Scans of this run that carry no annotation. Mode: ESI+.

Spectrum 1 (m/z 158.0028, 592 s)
strong (>30%): 125.0026 97.0080 106.9922
medium (5-30%): 148.0183 130.0080 78.9975 120.0243 55.9350

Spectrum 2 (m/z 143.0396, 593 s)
strong (>30%): 120.0238 97.0080
medium (5-30%): 67.9356 64.0569

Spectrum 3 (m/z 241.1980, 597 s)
strong (>30%): 93.0371 75.0267
medium (5-30%): 241.1984 116.0528 115.0577

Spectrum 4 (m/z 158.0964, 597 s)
strong (>30%): 158.0963 125.0026 97.0080
medium (5-30%): 106.9922 148.0184 130.0076 78.9975 120.0236
weak (<5%): 55.9351 141.0179 117.9596

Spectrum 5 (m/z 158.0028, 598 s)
strong (>30%): 125.0026 97.0080 106.9923
medium (5-30%): 148.0184 130.0082 78.9977 120.0237 55.9351

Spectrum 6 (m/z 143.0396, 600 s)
strong (>30%): 120.0236
medium (5-30%): 97.0081 69.0340 74.0204 81.0535

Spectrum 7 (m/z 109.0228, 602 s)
strong (>30%): 72.9377 67.0550 68.0501 50.9304 55.9351 68.8984 92.0642

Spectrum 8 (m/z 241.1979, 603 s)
strong (>30%): 93.0371 75.0267
medium (5-30%): 241.1976 116.0528
weak (<5%): 200.2013

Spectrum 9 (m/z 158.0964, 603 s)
strong (>30%): 158.0963 125.0025
medium (5-30%): 97.0080 106.9923 148.0182 130.0080 120.0238 78.9975 141.0182
weak (<5%): 55.9351

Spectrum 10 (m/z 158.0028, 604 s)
strong (>30%): 125.0025 97.0079 106.9922
medium (5-30%): 148.0182 130.0080 78.9975 120.0238 55.9351 117.9599

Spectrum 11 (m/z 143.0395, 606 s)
strong (>30%): 120.0233 97.0080
medium (5-30%): 100.9172

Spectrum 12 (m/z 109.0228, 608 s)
strong (>30%): 72.9377 67.0550 68.0502

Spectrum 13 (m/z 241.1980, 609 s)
strong (>30%): 93.0371 75.0267
medium (5-30%): 241.1979 116.0528 115.0576
weak (<5%): 200.2005

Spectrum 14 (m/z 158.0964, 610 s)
strong (>30%): 158.0963 125.0025 97.0080
medium (5-30%): 106.9923 148.0183 78.9975 130.0076 120.0237
weak (<5%): 117.9594 55.9351 141.0179

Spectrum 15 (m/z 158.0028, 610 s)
strong (>30%): 125.0026 97.0080 106.9922
medium (5-30%): 148.0185 130.0081 78.9977 120.0238 55.9352
weak (<5%): 117.9599

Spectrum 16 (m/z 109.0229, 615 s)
strong (>30%): 67.0550 68.0504 72.9378 87.0044 91.0933 65.9567 51.9338

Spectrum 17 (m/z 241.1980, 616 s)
strong (>30%): 93.0371 75.0267
medium (5-30%): 116.0529 241.1976
weak (<5%): 115.0575

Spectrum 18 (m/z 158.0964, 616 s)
strong (>30%): 158.0964 125.0026
medium (5-30%): 97.0080 106.9922 148.0184 130.0079 78.9976
weak (<5%): 55.9351 141.0182 120.0237 117.9597

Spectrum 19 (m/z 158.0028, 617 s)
strong (>30%): 125.0025 97.0080 106.9923
medium (5-30%): 148.0184 130.0079 78.9976 120.0239 55.9351
weak (<5%): 158.0028 141.0183

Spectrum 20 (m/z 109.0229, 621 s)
strong (>30%): 72.9380 87.0046 67.0549 68.0503 86.0069

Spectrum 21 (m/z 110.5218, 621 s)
strong (>30%): 68.6586 72.9378 80.3400 88.7623 98.0657 80.5849

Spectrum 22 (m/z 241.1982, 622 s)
strong (>30%): 93.0371 75.0267
medium (5-30%): 241.1979 116.0528 200.2010 115.0577

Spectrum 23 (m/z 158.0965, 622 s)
strong (>30%): 158.0964 125.0026
medium (5-30%): 97.0080 106.9923 148.0189 130.0081
weak (<5%): 78.9976 141.0181 120.0236 55.9351 117.9594 135.9460 76.9339

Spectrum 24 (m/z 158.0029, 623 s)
strong (>30%): 125.0026 97.0081 106.9922
medium (5-30%): 148.0182 78.9977 120.0241 130.0080 55.9351 141.0182
weak (<5%): 76.9335 117.9603

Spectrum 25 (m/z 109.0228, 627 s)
strong (>30%): 72.9377 67.0550 68.0504 86.0069 55.9352 94.8792 98.9924

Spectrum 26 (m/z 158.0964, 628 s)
strong (>30%): 158.0963 125.0026
medium (5-30%): 97.0080 106.9922 148.0182 130.0079
weak (<5%): 55.9351 78.9976 120.0237 141.0181 117.9600 76.9335

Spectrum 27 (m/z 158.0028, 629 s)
strong (>30%): 125.0026 97.0080 106.9922
medium (5-30%): 148.0182 130.0081 78.9977 120.0239 55.9352 117.9598 158.0036

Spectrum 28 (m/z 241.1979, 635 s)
strong (>30%): 93.0371 75.0267
medium (5-30%): 241.1977 116.0528 200.2009 57.0705

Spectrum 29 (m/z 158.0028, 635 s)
strong (>30%): 125.0026 97.0080 106.9922
medium (5-30%): 148.0185 78.9976 130.0079 55.9352 120.0237
weak (<5%): 117.9593 76.9334

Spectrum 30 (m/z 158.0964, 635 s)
strong (>30%): 158.0963 125.0026
medium (5-30%): 97.0081 106.9923 148.0183 130.0078 55.9352 120.0237 78.9976
weak (<5%): 141.0185 117.9597 76.9335

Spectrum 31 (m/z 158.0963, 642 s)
strong (>30%): 158.0963 125.0025
medium (5-30%): 97.0080 106.9922 148.0188 78.9977 55.9353 120.0238
weak (<5%): 130.0078 141.0182 117.9594 76.9336

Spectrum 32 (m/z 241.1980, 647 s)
strong (>30%): 93.0371 75.0267 241.1977
medium (5-30%): 116.0527 200.2003
weak (<5%): 148.9768

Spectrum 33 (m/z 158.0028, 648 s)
strong (>30%): 125.0026 97.0080 106.9923
medium (5-30%): 148.0183 130.0078 78.9976 120.0237 117.9598 141.0182 55.9351
weak (<5%): 76.9338 74.9380

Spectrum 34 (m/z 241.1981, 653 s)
strong (>30%): 93.0371 241.1979 75.0267
medium (5-30%): 116.0528 200.2004 115.0577 57.0706

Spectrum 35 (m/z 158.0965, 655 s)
strong (>30%): 158.0964 125.0026
medium (5-30%): 97.0080 106.9922 148.0181
weak (<5%): 78.9975 130.0081 55.9351 120.0238 117.9599 141.0185 76.9336 128.9502 135.9705

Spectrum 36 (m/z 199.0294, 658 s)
strong (>30%): 125.0026 106.9922 158.0028 74.0971 97.0080
medium (5-30%): 55.9352 176.0133 128.9508 148.0182 130.0078 146.9609 78.9976 158.9610 100.0758

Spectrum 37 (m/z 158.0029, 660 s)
strong (>30%): 125.0027 97.0081 106.9923
medium (5-30%): 148.0186 130.0079 78.9978 120.0239 55.9351 117.9599 68.9171 141.0186

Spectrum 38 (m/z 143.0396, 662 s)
strong (>30%): 120.0235 68.3248 68.3218 55.3152 52.7437 92.5974 54.0884
medium (5-30%): 110.2246

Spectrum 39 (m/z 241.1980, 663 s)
strong (>30%): 93.0371 75.0267 241.1974
medium (5-30%): 116.0527 200.2000 115.0576 176.9588
weak (<5%): 69.0703 148.9767

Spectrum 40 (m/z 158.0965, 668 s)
strong (>30%): 158.0964 125.0027
medium (5-30%): 97.0081 106.9924 148.0183 130.0078 55.9352 78.9977
weak (<5%): 120.0239 117.9595 141.0180 76.9337

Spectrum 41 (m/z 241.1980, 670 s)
strong (>30%): 93.0370 241.1979 75.0267
medium (5-30%): 116.0528 200.2008 115.0576

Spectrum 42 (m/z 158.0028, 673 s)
strong (>30%): 125.0026 97.0080 106.9923
medium (5-30%): 148.0183 130.0080 55.9351 120.0238 78.9975 141.0179
weak (<5%): 76.9337

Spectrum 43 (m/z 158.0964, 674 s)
strong (>30%): 158.0964 125.0026
medium (5-30%): 97.0080 106.9922 148.0184 130.0079
weak (<5%): 78.9977 120.0237 55.9351 117.9597 76.9336 141.0184 102.0917

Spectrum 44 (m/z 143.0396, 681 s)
strong (>30%): 120.0236 59.2518 95.6907 93.2946 61.6329 75.3457
medium (5-30%): 65.5193 69.6511

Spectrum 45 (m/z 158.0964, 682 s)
strong (>30%): 158.0963 125.0026
medium (5-30%): 97.0080 106.9923 148.0186 130.0080
weak (<5%): 55.9351 120.0238 117.9599 141.0183 78.9977 76.9336 72.9379 135.9702

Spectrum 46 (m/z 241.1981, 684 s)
strong (>30%): 93.0371 75.0267 241.1981
medium (5-30%): 116.0527 200.2001 115.0577

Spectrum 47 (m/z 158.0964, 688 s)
strong (>30%): 158.0963 125.0025
medium (5-30%): 97.0080 106.9921 148.0179
weak (<5%): 55.9351 130.0079 117.9596 120.0234 78.9977 141.0180 76.9335 128.9510 58.0657

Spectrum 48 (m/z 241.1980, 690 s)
strong (>30%): 93.0371 75.0268 241.1978
medium (5-30%): 116.0528 200.2003 115.0577
weak (<5%): 67.0551 55.0550

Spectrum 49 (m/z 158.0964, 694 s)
strong (>30%): 158.0964
medium (5-30%): 125.0027 97.0081 106.9922 148.0181
weak (<5%): 78.9977 117.9598 55.9352 130.0078 76.9336 115.9642 141.0179 74.9381 120.0239

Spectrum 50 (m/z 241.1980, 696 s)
strong (>30%): 93.0371 75.0267 241.1976
medium (5-30%): 116.0528 200.2009 115.0578 176.9594 148.9766
weak (<5%): 55.0549

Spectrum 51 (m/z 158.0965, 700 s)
strong (>30%): 158.0964 125.0027
medium (5-30%): 97.0081 106.9923 148.0180 130.0083 55.9351
weak (<5%): 117.9596 120.0238 78.9977 135.9705 141.0184 76.9336 146.9611

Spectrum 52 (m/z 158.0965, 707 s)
strong (>30%): 158.0964
medium (5-30%): 125.0026 97.0080 106.9922 148.0184 55.9351
weak (<5%): 78.9976 130.0079 141.0179 120.0238 117.9596 76.9336 74.9381 53.0394

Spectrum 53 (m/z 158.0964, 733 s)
strong (>30%): 158.0964
medium (5-30%): 125.0026 97.0080 106.9922
weak (<5%): 117.9599 141.0183 130.0081 148.0184 55.9351 76.9335 78.9977 72.0450 120.0237 135.9701

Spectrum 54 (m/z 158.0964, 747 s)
strong (>30%): 158.0964
medium (5-30%): 125.0026 97.0080 106.9923 117.9597
weak (<5%): 141.0182 55.9351 148.0179 76.9336 120.0241 130.0078 78.9975 74.9382 116.9677

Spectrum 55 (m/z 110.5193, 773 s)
strong (>30%): 87.0046 72.9377
medium (5-30%): 90.9482 55.9352 96.0098 77.9993 108.9584 99.0138
weak (<5%): 88.0047

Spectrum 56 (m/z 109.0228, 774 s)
strong (>30%): 87.0042 68.9115 72.9378 81.0704 68.0502 66.9176 63.9672 83.8755 102.0566

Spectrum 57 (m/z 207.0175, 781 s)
strong (>30%): 115.9644 133.9745 156.9908
medium (5-30%): 116.9723 165.9915 184.0024 207.0176 73.0656 142.9753
weak (<5%): 146.9402 153.8660

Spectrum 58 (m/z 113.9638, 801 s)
strong (>30%): 72.9378 79.0548 83.0862 69.0706 55.0551 96.0814 68.0501 90.9480
medium (5-30%): 97.0655

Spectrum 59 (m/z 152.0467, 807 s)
strong (>30%): 111.0204 88.0047 115.9642
medium (5-30%): 97.0099 133.9745 138.9799 100.0146 116.9723 78.9993

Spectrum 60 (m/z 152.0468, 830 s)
strong (>30%): 111.0204 88.0047 115.9642
medium (5-30%): 97.0099 133.9745 138.9799 100.0146 78.9993 116.9723

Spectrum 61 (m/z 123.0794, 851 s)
strong (>30%): 83.0610 82.0658 82.0535

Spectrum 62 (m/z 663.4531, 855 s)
strong (>30%): 663.4536 57.0708 327.0781 495.2657 439.2036 383.1408
medium (5-30%): 251.0471 607.3873
weak (<5%): 91.0547 147.1169 551.3264

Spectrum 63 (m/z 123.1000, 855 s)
strong (>30%): 123.1001
weak (<5%): 83.0608 82.0656 81.0708 82.0531 80.0585

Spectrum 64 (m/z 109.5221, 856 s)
strong (>30%): 96.7234 98.2821

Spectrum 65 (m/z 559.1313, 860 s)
strong (>30%): 559.1314
weak (<5%): 100.9780 434.1310 435.0491 83.0863 57.0708 81.9819 73.0297 85.9736 178.0543

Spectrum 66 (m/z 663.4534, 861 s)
strong (>30%): 57.0707 327.0781 663.4537 495.2661 439.2033 383.1402
medium (5-30%): 251.0465 607.3904 147.1169
weak (<5%): 91.0548

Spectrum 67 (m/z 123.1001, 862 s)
strong (>30%): 123.1002
weak (<5%): 83.0611 82.0531 82.0658 80.0587

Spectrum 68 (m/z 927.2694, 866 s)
strong (>30%): 91.0580
medium (5-30%): 73.0476 114.0738 167.0556 285.0081 225.0429 299.0617 373.0983 287.0070 286.0102 372.1036 371.1017 93.0548 301.0590

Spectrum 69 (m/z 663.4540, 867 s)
strong (>30%): 57.0708 327.0783 495.2665 663.4532 439.2039 383.1405
medium (5-30%): 251.0471 607.3905 147.1169 91.0549
weak (<5%): 551.3303

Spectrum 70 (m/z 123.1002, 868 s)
strong (>30%): 123.1004
weak (<5%): 83.0612 80.0584 82.0661 82.0536 82.9161 118.0829 95.9174 113.0002

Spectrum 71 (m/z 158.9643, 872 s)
strong (>30%): 90.9773
medium (5-30%): 72.0451

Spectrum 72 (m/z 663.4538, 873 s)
strong (>30%): 57.0708 663.4540 495.2668 327.0783 439.2040 383.1410
medium (5-30%): 251.0467 607.3929 551.3279
weak (<5%): 147.1172 91.0551

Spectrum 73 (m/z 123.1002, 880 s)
strong (>30%): 123.1002
weak (<5%): 83.0613 82.0532 82.0658

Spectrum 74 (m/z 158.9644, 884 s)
strong (>30%): 90.9774
medium (5-30%): 72.0453

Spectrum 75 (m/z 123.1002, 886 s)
strong (>30%): 123.1002
medium (5-30%): 82.0532
weak (<5%): 83.0611 82.0660 105.8642

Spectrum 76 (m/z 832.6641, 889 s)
strong (>30%): 832.6652
medium (5-30%): 184.0732 86.0971 91.0580 89.0602
weak (<5%): 442.7967 389.2595 57.0707

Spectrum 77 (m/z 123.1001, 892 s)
strong (>30%): 123.1003
weak (<5%): 82.0534 83.0612 82.0656 111.1444

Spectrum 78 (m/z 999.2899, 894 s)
strong (>30%): 91.0581 73.0477
medium (5-30%): 114.0739 285.0103 299.0625 225.0438 167.0559 371.1004 359.0295 268.9789 372.1042 445.1197 355.0714 360.0282

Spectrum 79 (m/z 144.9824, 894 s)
strong (>30%): 121.9665 62.9299
medium (5-30%): 144.9822 103.9562

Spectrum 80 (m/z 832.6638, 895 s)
strong (>30%): 832.6650
medium (5-30%): 86.0971 184.0738 652.5891 124.9999 73.0475 91.0579
weak (<5%): 506.5604 708.2902 191.1323 609.1328

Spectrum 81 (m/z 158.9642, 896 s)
strong (>30%): 90.9773
medium (5-30%): 72.0453

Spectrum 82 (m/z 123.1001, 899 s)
strong (>30%): 123.1001
weak (<5%): 82.0531 83.0611

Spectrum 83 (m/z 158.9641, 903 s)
strong (>30%): 90.9772
medium (5-30%): 72.0450

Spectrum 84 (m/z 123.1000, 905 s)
strong (>30%): 123.1002
weak (<5%): 82.0532 83.0610 82.0657

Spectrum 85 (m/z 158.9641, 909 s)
strong (>30%): 90.9772
medium (5-30%): 72.0451

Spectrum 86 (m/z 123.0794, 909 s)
strong (>30%): 82.0532
medium (5-30%): 83.0610 108.0767

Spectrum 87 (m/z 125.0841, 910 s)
strong (>30%): 83.0612 84.0646
medium (5-30%): 68.9089 123.1253 68.9123

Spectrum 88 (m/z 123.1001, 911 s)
strong (>30%): 123.1001 82.0532
weak (<5%): 83.0611 67.9046

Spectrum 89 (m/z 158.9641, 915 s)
strong (>30%): 90.9772
medium (5-30%): 72.0452

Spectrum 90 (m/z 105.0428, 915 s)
strong (>30%): 64.0166
medium (5-30%): 61.0849

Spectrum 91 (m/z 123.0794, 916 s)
strong (>30%): 82.0532
medium (5-30%): 83.0610

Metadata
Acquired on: Q Exactive
Method: C18 positive, Q Exactive Plus
Run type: blank
Study: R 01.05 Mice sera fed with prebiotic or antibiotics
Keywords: C57Bl/6, Mice, plasma
MassIVE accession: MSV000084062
